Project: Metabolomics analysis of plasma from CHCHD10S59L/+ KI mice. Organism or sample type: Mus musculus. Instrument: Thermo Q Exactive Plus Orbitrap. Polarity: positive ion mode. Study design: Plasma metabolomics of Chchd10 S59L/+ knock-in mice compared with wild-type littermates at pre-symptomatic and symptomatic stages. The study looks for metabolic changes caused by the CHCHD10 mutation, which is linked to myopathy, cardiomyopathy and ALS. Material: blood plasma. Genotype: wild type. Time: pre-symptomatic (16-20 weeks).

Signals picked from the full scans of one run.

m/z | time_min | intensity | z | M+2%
650.392 | 1.72 | 5.7e5 | - | -
165.091 | 1.72 | 3.4e5 | - | -
298.098 | 1.72 | 1.5e6 | 1 | -
114.056 | 1.72 | 5.8e5 | - | -
223.145 | 1.72 | 4.3e5 | - | -
136.062 | 1.73 | 4.4e5 | - | -
102.056 | 1.73 | 4.3e5 | - | -
218.139 | 1.74 | 4.9e5 | - | -
159.052 | 1.74 | 2.4e6 | - | -
116.046 | 1.74 | 1.3e6 | - | -
151.076 | 1.74 | 7.1e5 | - | -
355.224 | 1.74 | 6.1e5 | - | -
138.092 | 1.74 | 3.7e5 | - | -
123.081 | 1.75 | 8.1e5 | - | -
447.094 | 1.75 | 7.7e5 | 1 | -
168.102 | 1.75 | 8.6e5 | - | -
259.108 | 1.76 | 1.2e6 | 1 | -
153.041 | 1.77 | 3.5e5 | - | -
187.145 | 1.77 | 1.7e6 | 1 | -
151.097 | 1.78 | 1.3e6 | 1 | -
157.086 | 1.78 | 1.1e6 | - | -
199.181 | 1.78 | 6.8e5 | - | -
97.065 | 1.79 | 2.5e6 | 1 | -
263.122 | 1.80 | 2.0e6 | 1 | 6
187.116 | 1.80 | 3.7e5 | - | -
266.114 | 1.82 | 8.5e5 | 1 | -
273.145 | 1.82 | 6.2e5 | - | -
759.517 | 1.82 | 6.1e5 | 1 | 17
150.128 | 1.84 | 4.8e5 | - | -
495.064 | 1.85 | 4.1e5 | - | -
719.061 | 1.85 | 3.5e5 | - | -
90.056 | 1.85 | 7.0e5 | - | -
195.077 | 1.86 | 3.7e5 | - | -
389.058 | 1.86 | 3.6e5 | - | -
519.490 | 1.86 | 4.7e5 | 1 | -
326.379 | 1.87 | 2.2e6 | 1 | -
115.051 | 1.87 | 2.0e6 | 1 | -
90.056 | 1.87 | 9.6e5 | - | -
104.108 | 1.87 | 3.5e5 | - | -
139.051 | 1.87 | 1.5e6 | 1 | -
133.061 | 1.87 | 1.1e6 | 1 | -
296.259 | 1.87 | 7.6e5 | - | -
269.096 | 1.87 | 6.6e5 | - | -
139.123 | 1.87 | 5.2e5 | - | -
167.155 | 1.87 | 3.5e5 | - | -
205.134 | 1.87 | 4.9e5 | 1 | -
123.100 | 1.87 | 4.1e5 | - | -
446.055 | 1.88 | 2.3e6 | - | -
340.048 | 1.88 | 2.1e6 | - | -
444.058 | 1.88 | 2.0e6 | - | -
448.052 | 1.88 | 1.5e6 | - | -
713.070 | 1.88 | 1.5e6 | 1 | 71
499.058 | 1.88 | 1.5e6 | - | -
711.073 | 1.88 | 1.2e6 | - | -
497.061 | 1.88 | 1.2e6 | - | -
179.041 | 1.88 | 1.1e6 | - | -
501.056 | 1.88 | 1.1e6 | - | -
285.048 | 1.88 | 8.6e5 | - | -
391.055 | 1.88 | 7.6e5 | - | -
442.061 | 1.88 | 7.4e5 | - | -
717.064 | 1.88 | 6.4e5 | - | -
709.076 | 1.88 | 5.9e5 | 1 | -
503.053 | 1.88 | 5.5e5 | - | -
287.045 | 1.88 | 5.2e5 | - | -
478.323 | 1.88 | 3.7e5 | 1 | -
181.038 | 1.88 | 3.5e5 | - | -
177.044 | 1.89 | 1.1e6 | - | -
342.045 | 1.89 | 8.9e5 | - | -
393.052 | 1.89 | 7.3e5 | - | -
450.049 | 1.89 | 6.0e5 | - | -
395.049 | 1.89 | 4.4e5 | - | -
399.327 | 1.89 | 3.7e5 | 1 | -
121.040 | 1.89 | 2.3e6 | 1 | -
467.273 | 1.90 | 6.6e5 | - | -
336.054 | 1.90 | 1.5e6 | - | -
220.097 | 1.90 | 1.2e6 | 1 | -
283.051 | 1.90 | 5.4e5 | - | -
453.259 | 1.92 | 4.4e5 | - | -
499.322 | 1.93 | 1.1e6 | - | -
309.112 | 1.93 | 4.1e5 | - | -
515.316 | 1.93 | 1.2e6 | 1 | -
486.290 | 1.93 | 7.7e5 | 1 | -
503.318 | 1.93 | 7.1e5 | 1 | -
438.299 | 1.93 | 4.9e5 | 1 | -
547.304 | 1.93 | 4.8e5 | - | -
339.269 | 1.93 | 3.8e5 | 1 | -
529.295 | 1.93 | 3.5e5 | 1 | -
468.278 | 1.93 | 3.5e5 | 1 | -
62.038 | 1.94 | 8.4e5 | - | -
102.067 | 1.94 | 8.3e5 | - | -
450.269 | 1.94 | 5.5e5 | 1 | -
560.338 | 1.94 | 5.0e5 | 1 | -
62.044 | 1.94 | 1.4e6 | - | -
512.269 | 1.94 | 5.0e5 | 1 | -
173.067 | 1.94 | 3.5e5 | - | -
434.268 | 1.95 | 9.5e5 | 1 | -
230.139 | 1.95 | 4.1e5 | - | -
279.138 | 1.95 | 4.0e5 | - | -
417.242 | 1.95 | 3.3e5 | - | -
410.268 | 1.95 | 1.5e6 | 1 | -
